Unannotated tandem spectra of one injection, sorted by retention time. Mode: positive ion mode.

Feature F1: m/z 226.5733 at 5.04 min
215.0685:100 206.0640:83 195.0619:52 204.0614:43 216.0185:35 188.9559:27 212.1057:26 184.1119:20 208.9665:19 216.7961:17 215.2576:8 218.7579:4

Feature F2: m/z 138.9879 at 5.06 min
102.9693:100 120.9792:81 84.9589:57 134.9444:35 120.0377:21

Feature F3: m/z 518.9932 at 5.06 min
507.4958:100 498.5194:52 498.4822:52 489.8469:47 395.4777:43 301.3524:36 338.9074:34 324.8969:32 257.0658:31 330.9719:30 270.9488:30 432.4724:30 435.7426:30 160.9322:29 465.8236:28 298.9808:27 212.1051:27 470.9497:27 440.7997:25 473.8683:25 405.3624:24 419.0217:23

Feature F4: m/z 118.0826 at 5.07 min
118.0855:100 118.0339:28 117.9572:23

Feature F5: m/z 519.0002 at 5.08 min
507.5036:100 186.9035:53 498.4897:52 321.9827:50 474.8202:46 232.9197:45 196.9028:40 391.9099:37 400.6546:36 465.3856:36 413.9583:34 404.9890:33 269.0344:31 336.1153:31 449.5075:30 484.8618:27 414.2674:27 457.3182:26 480.4851:26 462.9757:25 480.9869:25 321.9324:24

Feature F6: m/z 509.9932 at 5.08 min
507.5046:100 474.9689:23 452.7826:21 499.4735:20 451.4781:19 433.9976:18 377.7868:17 452.8454:17 238.9577:17 334.1409:16 257.9552:16 404.4802:16 211.9497:16 398.8497:15 290.8701:15 428.8351:15 454.9427:15 340.9286:14 227.0842:14 334.0997:14 481.0161:13 278.9703:13

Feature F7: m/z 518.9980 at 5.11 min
507.5002:100 498.4926:81 386.3779:27 517.1097:26 376.8965:22 420.8982:22 186.9940:21 236.9640:20 499.4994:19 516.5065:19 345.9821:16 392.0114:16 510.0044:16 417.7651:15 501.7944:14 348.8598:13 498.6034:13 442.8376:12 472.3204:12 451.9593:11 225.1605:11 453.9493:11

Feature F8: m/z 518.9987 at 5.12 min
507.4955:100 356.8062:29 442.9990:28 502.7901:26 453.9470:26 395.4693:24 517.0133:24 250.9086:23 393.7450:23 516.5025:22 498.4868:19 317.9378:17 224.8994:17 302.3344:17 229.9203:16 236.9590:16 304.8792:16 501.0985:16 289.9453:15 310.9964:15 498.9912:15 424.8928:13

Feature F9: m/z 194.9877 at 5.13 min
194.9903:100 158.9702:38 152.9512:26 174.9807:21 167.0176:14 176.9828:9 119.8821:4

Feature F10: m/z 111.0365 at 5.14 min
99.0131:100 88.0212:57 96.0074:19 91.1038:18 108.9771:18

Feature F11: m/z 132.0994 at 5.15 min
113.9617:100 132.1001:93 87.0948:51

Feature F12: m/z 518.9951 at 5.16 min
507.4946:100 498.4931:60 480.4805:12 508.0023:11 498.9909:8 516.5049:6 451.4889:6 509.0127:5 499.9036:4 499.5067:4 500.8454:3 482.8788:3 485.0119:3 509.4622:3 498.8469:3 275.9439:3 466.8369:3 517.2985:3 435.5240:3 450.8186:3 455.2182:3 478.8248:3

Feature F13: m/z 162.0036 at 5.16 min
162.0068:100 146.0695:29 144.0042:20

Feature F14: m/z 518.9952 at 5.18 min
507.4948:100 498.4968:91 404.4857:47 516.9935:35 236.9092:32 500.8860:32 413.9309:32 480.8331:30 314.8225:29 377.8884:28 502.8070:28 365.3116:27 315.8172:27 474.9729:27 512.7576:27 435.8412:26 477.9394:24 454.8166:24 344.8687:23 191.1222:22 431.9439:22 499.8250:22

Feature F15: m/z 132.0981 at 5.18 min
110.0226:100 86.0965:91

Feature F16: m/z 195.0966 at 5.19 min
176.9777:100 167.0699:75 123.0819:34 159.0839:30 168.0739:29 176.0230:24 135.0439:16 95.0474:4

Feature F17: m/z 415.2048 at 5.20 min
119.0843:100 415.2015:21 135.0788:18 285.3524:9 134.0664:8 402.9805:8 217.1186:8 291.8585:7 314.8427:7 206.0260:7 368.8783:7 120.0846:6 147.0640:6 277.1058:6 229.0864:6 386.0123:6 350.8625:6 383.9784:6 413.2610:6 316.9717:4 334.8558:4 388.8148:4

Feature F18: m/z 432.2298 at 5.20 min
119.0848:100 415.2118:23 136.0843:22 281.1409:21 381.1238:15 135.0783:12 213.0628:11 415.2480:11 194.8897:8 396.0849:8 324.8365:8 416.2108:8 406.9152:8 415.2820:7 189.0301:7 257.9189:6 414.1151:4 360.0646:2

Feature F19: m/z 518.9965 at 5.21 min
507.4969:100 498.4912:65 384.8813:27 511.5191:24 493.2856:22 414.5066:20 260.9703:19 437.1859:18 442.8377:18 451.4908:18 484.8567:18 508.0031:18 365.9788:18 508.9651:18 199.0872:17 480.4706:17 482.9105:17 460.4815:16 517.3512:16 392.9265:16 289.8913:15 247.9339:14

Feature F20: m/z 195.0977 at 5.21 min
176.9813:100 158.9697:65 135.0391:16 167.0658:16 96.0498:5

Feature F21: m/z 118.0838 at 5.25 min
96.5311:100

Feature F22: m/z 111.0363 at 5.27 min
99.5335:100 109.5172:46 98.5107:31 91.2212:14 90.7037:10 100.2714:6 81.5178:5

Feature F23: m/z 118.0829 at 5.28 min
100.0239:100

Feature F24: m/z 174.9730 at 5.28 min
174.9743:100 150.9363:24 150.0545:21 114.0897:20 169.9478:17 157.9542:15

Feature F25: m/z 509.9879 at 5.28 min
498.4866:100 507.4957:64 420.4647:45 340.9197:40 406.8575:35 214.0372:31 435.8309:31 271.0336:30 489.4821:30 498.9970:27 95.0100:25 460.8413:25 336.9002:25 250.9130:24 247.8707:24 487.2508:23 455.8112:20 475.9453:19 390.8327:19 301.8871:18 507.8171:15 317.1690:14

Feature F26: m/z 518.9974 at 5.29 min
507.4946:100 508.0004:64 498.4908:63 395.9922:59 486.3744:48 167.0266:45 472.3009:42 339.7828:39 190.9497:37 396.3551:37 500.3189:36 454.9316:36 509.7774:34 516.5197:33 395.4792:32 472.3563:32 287.9503:31 482.2372:31 340.9504:29 499.0063:26 484.8630:24 513.7426:24

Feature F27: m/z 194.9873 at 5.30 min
176.9835:100 194.9896:39 184.9598:38 121.0273:33 167.1234:25

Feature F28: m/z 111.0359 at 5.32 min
88.0218:100 97.0288:91 100.0317:54 79.0163:46 96.0077:32 87.0053:26 92.9432:24 97.1250:13

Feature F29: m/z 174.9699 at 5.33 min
174.9709:100 156.0005:33 127.9317:33 142.8324:7 156.9593:6

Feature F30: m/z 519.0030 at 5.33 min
498.4892:100 507.4909:80 508.0027:61 498.0124:32 241.8924:31 457.8161:29 484.8576:28 388.8176:27 500.8625:26 325.0071:24 444.8358:24 334.8299:24 451.8371:23 498.9904:22 433.8841:21 226.0093:20 395.4808:20 516.9954:19 372.9771:17 246.9171:16 505.6642:16 384.9404:15

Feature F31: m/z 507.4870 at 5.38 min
507.4937:100 313.9443:63 498.4902:47 363.2672:45 456.8006:32 479.4975:32 450.8128:26 326.9082:26 452.7861:26 425.8937:25 308.9048:24 454.8868:23 322.3651:22 454.8367:22 490.8036:21 461.0211:17 499.0032:14 426.1016:8 114.9657:8

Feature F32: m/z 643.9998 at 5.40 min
477.3263:100 430.3206:86 586.7570:80 366.8646:74 269.9954:72 502.8292:62 525.2835:54 516.8654:45 426.8438:40 608.7375:40 588.7578:35 532.7327:35 516.9432:31 510.8782:30 573.7106:28 580.7816:26 402.3702:25 635.0515:24 641.9317:23 280.8305:17 166.0249:13 458.4282:13

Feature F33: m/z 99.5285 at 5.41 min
97.0283:100 79.0184:62 91.0244:45 79.9888:10 87.0010:8

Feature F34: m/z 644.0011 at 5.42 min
644.0093:100 80.9470:7 563.3339:6 629.0068:6 469.0690:6 539.9899:6 523.4224:6 633.0006:6 572.4161:5 578.9752:5 435.7909:5 573.7296:5 566.7706:5 368.8789:4 513.8432:4 510.8399:3 211.9906:3 585.2704:2

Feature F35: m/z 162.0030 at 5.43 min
162.0011:100 145.0156:25 84.9588:24 144.0004:17 94.0217:7

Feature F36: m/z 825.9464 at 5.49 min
825.9549:100 805.6840:25 729.2251:24 581.9338:22 670.7041:22 496.9425:21 555.2461:21 657.8759:19 422.7930:18 584.2135:17 449.9036:17 685.0129:16 588.7582:16 693.9354:16 730.0708:16 293.9417:15 334.1160:14 597.8525:14 488.7976:14 711.9799:13 244.8807:13 688.6390:13

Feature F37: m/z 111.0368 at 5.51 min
99.5306:100 88.0220:64 108.5382:22 82.9950:21 89.3431:11

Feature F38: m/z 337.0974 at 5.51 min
217.1343:100 296.9189:76 318.8994:71 331.2244:36 328.1421:20 301.8787:12

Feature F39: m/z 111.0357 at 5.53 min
97.0098:100 105.0152:91 88.0210:28

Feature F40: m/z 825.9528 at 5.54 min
472.8499:100 732.9726:79 335.8981:77 571.1052:74 708.0126:58 674.6865:56 670.9725:53 330.8921:52 443.8338:51 635.7458:51 689.9963:51 712.1727:49 183.9556:47 583.9361:46 645.8100:44 518.8000:44 519.7454:44 809.0552:44 358.8994:43 581.9324:43 337.8928:42 583.8937:42

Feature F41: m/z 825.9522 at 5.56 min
263.8987:100 469.9196:85 561.9348:82 411.2413:78 756.9221:77 600.2487:68 358.8952:66 616.7325:66 695.7709:63 582.9449:58 467.9234:56 640.7366:55 429.9200:52 581.7380:50 546.0882:50 423.1351:48 742.7543:47 511.7986:45 639.8728:45 668.5115:45 687.9456:45 426.7939:43

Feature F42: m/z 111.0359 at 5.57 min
87.0014:100 97.0274:100 87.9995:83 93.0525:78 79.0151:64 88.0213:54 100.0280:49 88.9872:17

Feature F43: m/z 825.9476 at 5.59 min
825.9597:100 467.9244:20 330.8460:17 624.2667:16 708.3036:16 713.0134:16 430.4769:15 341.0301:15 365.7629:13 701.2332:13 303.8876:12 469.9113:12 631.9966:12 749.6671:12 496.4211:12 635.7470:10 693.9511:10 245.8826:10 433.9443:9 453.9532:9 581.9595:9 695.9227:9

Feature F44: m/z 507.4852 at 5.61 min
498.4859:100 271.9415:72 433.9529:71 464.8666:69 470.7866:66 488.6797:66 408.2302:64 247.8675:62 404.7815:59 325.7922:56 437.4045:53 398.8545:52 320.9062:51 388.8238:48 390.9121:46 374.7985:46 338.0079:45 451.4946:42 500.0266:42 396.8489:41 395.9026:35 498.9846:35

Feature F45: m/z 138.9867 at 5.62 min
138.9906:100 84.9567:84 120.9809:74 102.9712:34

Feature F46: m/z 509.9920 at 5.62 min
498.4916:100 507.4930:71 321.9293:35 433.9430:32 238.9635:27 434.9642:26 498.5786:21 441.0854:21 453.3573:21 405.4817:20 248.9131:20 188.9846:18 247.9341:16 324.9401:16 454.9301:16 428.9239:15 504.8398:15 377.8178:15 324.8836:14 453.8037:13 299.9273:13 92.0908:5

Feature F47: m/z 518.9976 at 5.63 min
507.4949:100 509.9980:38 395.7916:37 262.0889:35 321.9482:28 243.0709:26 503.3385:26 499.4975:26 135.0132:24 501.7884:22 392.3925:22 395.9894:20 393.8549:20 375.8062:19 444.8524:17 280.9097:16 328.9280:14 484.8676:14 426.8900:14 348.8876:13 498.9792:11 360.9003:9

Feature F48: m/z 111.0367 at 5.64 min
97.0285:100 88.0241:54 79.0148:50 100.0300:25 99.9447:5

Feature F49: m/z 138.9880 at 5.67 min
138.9907:100 84.9573:57 102.9707:50 120.9814:30 122.9897:26 116.9633:25 118.0084:19 101.9480:18 104.9222:7

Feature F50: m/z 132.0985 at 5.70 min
132.1016:100 115.0566:19

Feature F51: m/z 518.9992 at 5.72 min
507.4942:100 247.9307:24 424.8967:21 452.4789:20 386.4737:16 368.2780:14 498.4928:14 473.4753:14 508.4937:14 378.3954:14 376.0749:12 452.9424:12 255.8707:12 452.0144:12 507.9815:12 325.2794:11 509.0033:11 516.4824:11 453.9586:10 323.1331:10 485.1978:10 456.8514:9

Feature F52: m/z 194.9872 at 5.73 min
194.9904:100 177.0034:63 176.9871:56 107.0515:30 130.9856:25 158.9656:14

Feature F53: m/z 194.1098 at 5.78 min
135.0428:100 174.9877:89 176.9771:87 172.9907:48 174.9504:46 167.0209:45 179.0869:15

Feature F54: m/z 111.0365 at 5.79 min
88.0220:100 79.0168:57 97.0173:34 78.0110:31 102.9512:24 99.0147:22 111.0350:8 89.9039:5

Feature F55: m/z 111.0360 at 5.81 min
97.0303:100 99.0099:65 79.0149:63 88.0233:61

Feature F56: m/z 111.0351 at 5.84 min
99.0071:100 95.9911:85 109.0156:80 92.9404:70 88.0222:67 90.9396:17

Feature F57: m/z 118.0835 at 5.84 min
75.0617:100

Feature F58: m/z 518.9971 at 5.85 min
507.4924:100 507.9940:78 486.8008:32 446.8423:28 433.4770:26 405.9496:26 508.1214:26 251.1974:23 433.9422:23 355.0332:23 509.4945:22 410.8726:21 415.8807:20 499.9826:19 341.9317:19 243.9398:19 396.4858:17 516.5013:17 507.4125:15 285.8669:13 498.9940:13 236.7972:6

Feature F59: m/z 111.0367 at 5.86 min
79.0160:100 97.0283:89 96.0023:15 90.0839:13

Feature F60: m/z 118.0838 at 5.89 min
118.0859:100 82.0126:10 86.5580:5

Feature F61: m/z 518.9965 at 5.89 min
507.5012:100 395.4876:66 498.5068:66 507.9886:53 339.9404:49 246.9283:41 167.0150:39 447.8735:37 402.8593:36 396.8368:34 408.3373:33 356.8791:28 95.0085:27 484.8762:27 475.0270:26 351.3253:25 438.3305:25 357.8427:24 424.4737:24 442.9367:23 452.4757:23 408.8649:23

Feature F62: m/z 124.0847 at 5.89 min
124.0840:100 124.0370:60 123.0532:44

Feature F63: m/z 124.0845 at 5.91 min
124.0860:100 84.9560:20

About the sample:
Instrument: maXis
Run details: method: C18 reverse phase, ESI positive, maXis; run type: pooled QC
Data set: Shiseido skin samples
